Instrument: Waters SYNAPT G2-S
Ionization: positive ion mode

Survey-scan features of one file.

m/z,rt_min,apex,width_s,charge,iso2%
486.233,5.01,4.8e2,33,-,-
108.081,5.01,4.8e2,23,-,-
193.917,5.01,4.6e2,56,-,-
138.092,5.01,4.3e2,44,-,-
156.042,5.01,4.2e2,125,-,-
278.102,5.01,4.0e2,21,-,-
227.884,5.01,3.7e2,40,-,-
386.149,5.01,2.7e2,40,-,-
317.137,5.01,2.0e2,33,-,-
177.055,5.09,2.3e3,20,-,-
345.178,5.09,2.2e3,36,-,-
289.102,5.09,2.2e3,16,-,-
199.021,5.09,1.3e3,24,-,-
149.096,5.09,1.3e3,16,-,-
523.081,5.09,1.3e3,25,-,-
263.127,5.09,1.2e3,23,-,-
517.068,5.09,1.2e3,25,-,-
168.102,5.09,1.2e3,28,-,-
532.028,5.09,1.0e3,25,-,-
144.992,5.09,9.2e2,186,-,-
167.107,5.09,4.5e2,33,-,-
223.907,5.15,7.9e2,149,-,-
142.966,5.15,7.6e2,177,-,-
117.960,5.15,3.7e2,59,-,-
346.186,5.15,3.1e2,20,-,-
188.937,5.15,2.5e2,44,-,-
288.922,5.15,2.2e2,36,-,-
471.221,5.23,1.1e3,15,-,-
467.188,5.23,7.0e2,12,-,-
245.165,5.23,5.4e2,23,-,-
370.222,5.23,5.3e2,52,-,-
196.912,5.23,4.4e2,124,-,-
103.956,5.23,2.8e2,68,-,-
401.208,5.23,2.6e2,31,-,-
268.910,5.29,1.7e3,89,-,-
236.939,5.29,1.1e3,161,-,-
112.956,5.29,9.6e2,186,-,-
208.944,5.29,8.6e2,104,-,-
245.894,5.29,8.3e2,132,-,-
317.211,5.29,7.2e2,28,-,-
191.941,5.29,6.5e2,48,-,-
250.900,5.29,6.0e2,92,-,-
179.917,5.29,5.3e2,71,-,-
116.951,5.29,3.9e2,76,-,-
213.923,5.29,3.3e2,56,-,-
279.158,5.29,3.0e2,28,-,-
220.934,5.29,2.4e2,33,-,-
270.909,5.29,2.4e2,36,-,-
190.933,5.34,1.9e3,169,-,-
303.170,5.34,1.3e3,24,-,-
383.132,5.34,1.2e3,23,-,-
191.144,5.34,1.1e3,16,-,-
159.957,5.34,1.1e3,198,-,-
408.169,5.34,8.9e2,12,-,-
209.939,5.34,7.6e2,72,-,-
405.115,5.34,4.9e2,28,-,-
286.923,5.34,4.6e2,23,-,-
269.910,5.34,4.1e2,64,-,-
111.968,5.34,3.7e2,25,-,-
149.023,5.34,3.5e2,28,-,-
179.063,5.34,3.2e2,40,-,-
113.964,5.42,2.6e3,235,-,-
235.169,5.42,2.0e3,28,-,-
151.923,5.42,1.3e3,53,-,-
218.928,5.42,1.1e3,157,-,-
344.151,5.42,1.0e3,15,-,-
167.917,5.42,8.2e2,112,-,-
237.934,5.42,6.7e2,149,-,-
184.886,5.42,4.5e2,81,-,-
223.094,5.48,2.6e3,16,-,-
117.935,5.48,9.5e2,113,-,-
331.208,5.48,8.4e2,25,-,-
245.077,5.48,7.7e2,23,-,-
239.060,5.48,7.7e2,28,-,-
209.928,5.48,5.8e2,81,-,-
307.861,5.48,4.7e2,61,-,-
102.013,5.48,3.4e2,25,-,-
133.065,5.56,2.0e3,25,-,-
425.140,5.62,1.5e3,33,-,-
159.080,5.62,3.5e2,25,-,-
407.130,5.70,2.2e3,40,-,-
171.149,5.70,5.9e2,85,-,-
289.126,5.70,3.4e2,23,-,-
370.156,5.75,2.3e3,25,-,-
345.188,5.75,2.1e3,20,-,-
141.959,5.75,1.3e3,194,-,-
207.111,5.75,7.5e2,36,-,-
303.086,5.81,2.6e3,28,-,-
125.096,5.81,1.7e3,17,-,-
373.146,5.81,1.4e3,24,-,-
158.961,5.81,1.1e3,194,-,-
231.100,5.89,1.2e3,25,-,-
486.231,5.89,9.8e2,28,-,-
165.055,5.89,8.0e2,29,-,-
239.089,5.89,7.1e2,24,-,-
129.069,5.95,2.6e3,66,-,-
237.184,5.95,2.3e3,17,-,-
175.112,5.95,1.7e3,87,-,-
193.122,5.95,1.3e3,49,-,-
473.199,5.95,8.8e2,33,-,-
411.199,6.03,2.5e3,32,-,-
217.122,6.03,2.3e3,58,-,-
161.060,6.03,2.0e3,49,-,-
219.138,6.03,2.0e3,75,-,-
450.176,6.03,1.9e3,24,-,-
137.060,6.03,1.5e3,41,-,-
467.187,6.03,1.3e3,32,-,-
409.178,6.03,8.3e2,24,-,-
277.106,6.03,8.2e2,41,-,-
301.075,6.03,8.0e2,41,-,-
309.130,6.03,7.6e2,20,-,-
217.104,6.03,7.0e2,177,-,-
168.102,6.09,1.8e3,41,-,-
433.145,6.09,9.3e2,41,-,-
126.091,6.09,7.5e2,36,-,-
187.076,6.09,6.4e2,33,-,-
427.156,6.17,2.2e3,16,-,-
471.217,6.17,2.0e3,29,-,-
177.091,6.17,1.5e3,20,-,-
324.180,6.17,1.2e3,16,-,-
205.084,6.17,1.1e3,29,-,-
454.214,6.17,1.0e3,25,-,-
163.075,6.23,2.4e3,16,-,-
229.142,6.23,1.1e3,21,-,-
205.158,6.29,2.5e3,38,-,-
187.148,6.29,2.0e3,62,-,-
429.172,6.29,1.3e3,32,-,-
215.142,6.29,1.2e3,41,-,-
133.101,6.37,2.5e3,70,-,-
232.996,6.37,2.0e3,24,-,-
281.172,6.37,1.9e3,12,-,-
395.238,6.37,1.8e3,26,-,-
221.153,6.37,1.8e3,87,-,-
165.070,6.37,1.5e3,75,-,-
301.180,6.37,1.4e3,24,-,-
239.163,6.37,1.4e3,34,-,-
309.168,6.37,1.3e3,63,-,-
203.143,6.37,1.2e3,82,-,-
191.143,6.37,1.2e3,46,-,-
225.162,6.37,1.2e3,37,-,-
172.976,6.43,2.5e3,75,-,-
109.101,6.43,2.1e3,53,-,-
118.065,6.43,1.8e3,82,-,-
215.106,6.43,1.2e3,50,-,-
173.096,6.43,1.2e3,51,-,-
327.141,6.51,1.9e3,24,-,-
349.199,6.51,1.6e3,22,-,-
163.112,6.51,1.5e3,53,-,-
401.214,6.51,1.2e3,58,-,-
194.118,6.51,1.1e3,91,-,-
481.204,6.57,2.5e3,46,-,-
323.183,6.57,2.4e3,33,-,-
451.157,6.57,2.3e3,66,-,-
393.224,6.57,2.1e3,50,-,-
233.117,6.57,2.1e3,58,-,-
197.082,6.57,1.9e3,33,-,-
185.132,6.57,1.9e3,82,-,-
189.128,6.57,1.7e3,33,-,-
205.122,6.57,1.6e3,63,-,-
152.062,6.57,1.5e3,53,-,-
171.117,6.57,1.5e3,78,-,-
153.069,6.57,1.2e3,83,-,-
168.080,6.57,9.2e2,54,-,-
107.086,6.66,2.3e3,46,-,-
553.260,6.66,2.1e3,38,-,-
263.163,6.66,1.9e3,51,-,-
261.147,6.66,1.6e3,70,-,-
333.205,6.66,8.6e2,33,-,-
203.179,6.72,2.5e3,63,-,-
363.177,6.72,1.2e3,46,-,-
231.138,6.78,2.0e3,38,-,-
301.215,6.78,2.0e3,37,-,-
307.189,6.78,1.8e3,42,-,-
193.122,6.78,1.5e3,29,-,-
261.185,6.78,1.3e3,37,-,-
483.219,6.78,1.2e3,29,-,-
291.158,6.78,8.9e2,37,-,-
326.232,6.86,2.5e3,21,-,-
173.133,6.86,2.4e3,78,-,-
175.148,6.86,1.4e3,87,-,-
397.309,6.86,1.3e3,36,-,-
177.127,6.86,1.1e3,91,-,-
414.268,6.86,9.8e2,82,-,-
409.219,6.92,2.5e3,24,-,-
507.213,6.92,2.2e3,45,-,-
413.303,6.92,2.1e3,21,-,-
391.208,6.92,1.9e3,24,-,-
257.226,6.92,1.8e3,22,-,-
233.153,6.92,1.6e3,75,-,-
195.138,6.92,1.5e3,34,-,-
319.189,6.92,1.1e3,17,-,-
375.214,6.92,1.0e3,20,-,-
318.209,7.00,1.8e3,20,-,-
149.133,7.00,1.8e3,75,-,-
207.174,7.06,2.5e3,17,-,-
213.146,7.06,2.4e3,29,-,-
213.164,7.06,1.8e3,36,-,-
243.211,7.06,1.1e3,40,-,-
429.242,7.06,8.6e2,42,-,-
377.229,7.14,1.9e3,46,-,-
395.168,7.14,1.8e3,25,-,-
537.264,7.14,1.4e3,45,-,-
523.284,7.14,1.4e3,12,-,-
247.169,7.20,2.5e3,78,-,-
495.221,7.20,1.7e3,32,-,-
195.089,7.20,4.8e2,48,-,-
117.071,7.26,4.3e2,32,-,-
308.204,7.34,6.7e2,13,-,-
126.972,7.34,4.9e2,28,-,-
481.278,7.34,4.4e2,48,-,-
161.096,7.34,4.0e2,36,-,-
277.140,7.39,8.5e2,25,-,-
282.223,7.39,4.9e2,33,-,-
271.188,7.47,1.3e3,16,-,-
519.254,7.47,1.1e3,37,-,-
185.115,7.47,5.9e2,72,-,-
527.318,7.47,5.8e2,24,-,-
279.157,7.47,4.8e2,25,-,-
419.203,7.53,1.9e3,16,-,-
217.033,7.53,9.5e2,13,-,-
441.184,7.53,6.4e2,16,-,-
310.201,7.53,3.5e2,28,-,-
361.199,7.53,3.2e2,20,-,-
469.240,7.61,2.1e3,57,-,-
405.225,7.61,1.4e3,28,-,-
190.934,7.61,3.8e2,25,-,-
149.024,7.61,3.8e2,25,-,-
323.182,7.67,5.0e2,16,-,-
433.180,7.73,5.4e2,15,-,-
109.969,7.73,3.4e2,31,-,-
245.879,7.73,2.3e2,28,-,-
228.268,7.80,2.5e3,23,-,-
350.253,7.80,2.0e3,33,1,-
491.259,7.80,1.1e3,12,-,-
414.268,7.80,5.3e2,52,-,-
153.066,7.80,3.7e2,64,-,-
125.972,7.80,3.3e2,64,-,-
243.121,7.80,2.7e2,24,-,-
421.219,7.86,1.5e3,23,-,-
329.230,7.86,1.2e3,23,-,-
137.965,7.86,3.7e2,68,-,-
142.985,7.86,3.6e2,36,-,-
333.150,7.86,2.3e2,52,-,-
496.261,7.94,1.4e3,23,-,-
259.167,7.94,6.0e2,36,-,-
464.281,7.94,4.0e2,33,-,-
182.962,7.94,3.4e2,72,-,-
239.089,7.94,3.2e2,52,-,-
171.119,7.94,2.8e2,28,-,-
117.960,8.00,1.2e3,104,-,-
165.991,8.00,7.0e2,71,-,-
103.956,8.00,5.4e2,76,-,-
101.958,8.00,4.0e2,41,-,-
143.959,8.08,6.9e2,79,-,-
112.967,8.08,3.6e2,61,-,-
307.188,8.13,2.1e3,16,-,-
140.988,8.13,2.9e2,28,-,-
100.510,8.19,7.5e2,79,-,-
351.214,8.19,4.1e2,15,-,-
116.972,8.19,3.8e2,72,-,-
157.084,8.19,3.7e2,23,-,-
171.100,8.19,3.6e2,76,-,-
261.130,8.19,3.3e2,49,-,-
138.102,8.19,2.2e2,40,-,-
167.056,8.19,2.0e2,36,-,-
104.954,8.19,2.0e2,33,-,-
217.104,8.27,1.0e3,71,-,-
375.213,8.27,7.8e2,25,-,-
249.183,8.27,7.1e2,40,-,-
215.889,8.27,5.1e2,41,-,-
142.987,8.27,3.6e2,49,-,-
385.177,8.33,1.0e3,28,-,-
317.121,8.33,7.1e2,71,-,-
220.112,8.33,5.8e2,76,-,-
401.149,8.33,4.1e2,23,-,-
237.149,8.41,1.3e3,28,-,-
141.984,8.46,2.6e3,133,-,-
133.064,8.46,1.5e3,137,-,-
727.426,8.46,1.2e3,20,-,-
105.954,8.46,3.5e2,69,-,-
126.960,8.54,9.1e2,68,-,-
609.352,8.54,7.3e2,20,-,-
102.955,8.54,7.1e2,76,-,-
199.181,8.54,5.2e2,40,-,-
125.082,8.60,7.3e2,20,-,-
124.965,8.66,2.1e3,113,-,-
620.019,8.94,2.3e3,29,-,-
569.318,9.02,2.4e3,34,-,-
684.376,9.08,2.2e3,20,-,-
550.430,9.14,1.8e3,20,-,-
350.266,9.22,1.9e3,37,-,-
311.217,9.22,1.1e3,20,-,-
327.100,9.28,1.5e3,17,-,-
118.065,9.28,5.0e2,24,-,-
181.072,9.28,4.0e2,57,-,-
165.991,9.28,3.7e2,20,-,-
311.126,9.36,2.5e3,17,-,-
487.358,9.36,2.1e3,42,-,-
242.248,9.36,1.8e3,24,-,-
769.467,9.36,1.2e3,17,-,-
343.131,9.36,9.7e2,24,-,-
531.388,9.36,9.3e2,20,-,-
395.239,9.36,6.0e2,24,-,-
517.371,9.42,1.0e3,12,-,-
156.042,9.42,6.5e2,73,-,-
622.467,9.42,5.6e2,20,-,-
427.209,9.42,5.4e2,20,-,-
141.067,9.42,3.0e2,76,-,-
447.270,9.50,1.4e3,15,-,-
491.295,9.50,7.2e2,28,-,-
220.111,9.50,7.2e2,85,-,-
705.129,9.50,6.7e2,32,-,-
152.022,9.50,6.4e2,33,-,-
313.234,9.50,5.5e2,69,-,-
289.152,9.50,5.3e2,28,-,-
138.055,9.50,5.2e2,56,-,-
402.355,9.50,5.1e2,52,-,-
685.200,9.50,4.2e2,20,-,-
577.245,9.50,4.2e2,76,-,-
258.821,9.50,3.4e2,56,-,-
242.848,9.50,3.1e2,28,-,-
184.889,9.56,2.2e3,48,-,-
200.863,9.56,1.9e3,61,-,-
187.126,9.56,1.4e3,85,-,-
114.066,9.56,1.4e3,97,-,-
337.104,9.56,1.0e3,37,-,-
319.261,9.56,8.2e2,12,-,-
213.146,9.56,7.1e2,24,-,-
332.331,9.56,6.9e2,53,-,-
449.197,9.56,6.7e2,104,-,-
149.082,9.56,6.4e2,28,-,-
398.240,9.56,5.5e2,45,-,-
664.518,9.56,5.1e2,17,-,-
114.092,9.56,4.7e2,56,-,-
684.205,9.56,4.2e2,20,-,-
457.272,9.56,4.1e2,28,-,-
153.066,9.56,3.5e2,48,-,-
366.136,9.56,3.5e2,17,-,-
316.761,9.56,3.1e2,45,-,-
443.183,9.56,2.7e2,20,-,-
427.303,9.62,1.8e3,15,-,-
383.276,9.62,1.2e3,25,-,-
201.074,9.62,9.5e2,204,-,-
224.030,9.62,8.1e2,108,-,-
339.250,9.62,8.0e2,25,-,-
271.188,9.62,7.6e2,84,-,-
399.245,9.62,6.1e2,32,-,-
301.162,9.62,5.7e2,76,-,-
300.789,9.62,5.0e2,61,-,-
136.048,9.62,4.5e2,73,-,-
361.242,9.62,4.0e2,20,-,-
282.279,9.70,2.5e3,20,-,-
415.281,9.70,1.3e3,15,-,-
216.837,9.70,1.2e3,65,-,-
268.850,9.70,8.4e2,69,-,-
459.307,9.70,7.2e2,20,-,-
421.231,9.70,4.7e2,68,-,-
174.082,9.70,4.7e2,40,-,-
353.208,9.70,4.5e2,20,-,-
160.097,9.70,4.0e2,45,-,-
430.389,9.70,3.8e2,120,-,-
203.129,9.70,3.5e2,156,-,-
245.134,9.70,3.2e2,40,-,-
375.213,9.75,1.7e3,56,-,-
257.136,9.75,1.3e3,68,-,-
515.355,9.75,6.7e2,16,-,-
252.877,9.75,6.1e2,65,-,-
132.077,9.75,4.9e2,40,-,-
145.105,9.75,4.9e2,73,-,-
255.121,9.75,4.6e2,68,-,-
665.296,9.75,4.1e2,48,-,-
104.071,9.75,3.5e2,92,-,-
304.300,9.75,3.5e2,56,-,-
533.221,9.75,3.2e2,20,-,-
549.193,9.75,3.2e2,143,-,-
149.024,9.75,3.2e2,20,-,-
621.268,9.75,2.8e2,36,-,-
207.111,9.83,8.1e2,101,-,-
166.098,9.83,6.6e2,89,-,-
368.775,9.83,5.5e2,53,-,-
352.804,9.83,5.4e2,35,-,-
366.140,9.83,4.9e2,61,-,-
320.863,9.83,4.7e2,40,-,-
190.108,9.83,3.9e2,36,-,-
305.155,9.83,3.5e2,41,-,-
421.317,9.83,3.0e2,25,-,-
181.109,9.83,2.6e2,48,-,-
229.155,9.83,2.5e2,41,-,-
361.235,9.83,2.5e2,28,-,-
370.869,9.83,2.4e2,32,-,-
171.149,9.89,2.0e3,140,-,-
171.100,9.89,1.4e3,227,-,-
250.180,9.89,9.3e2,16,-,-
405.172,9.89,8.4e2,85,1,-
185.114,9.89,7.5e2,68,-,-
136.022,9.89,6.4e2,71,-,-
232.810,9.89,5.8e2,71,-,-
284.814,9.89,5.5e2,40,-,-
153.102,9.89,5.4e2,32,-,-
229.068,9.89,5.3e2,84,-,-
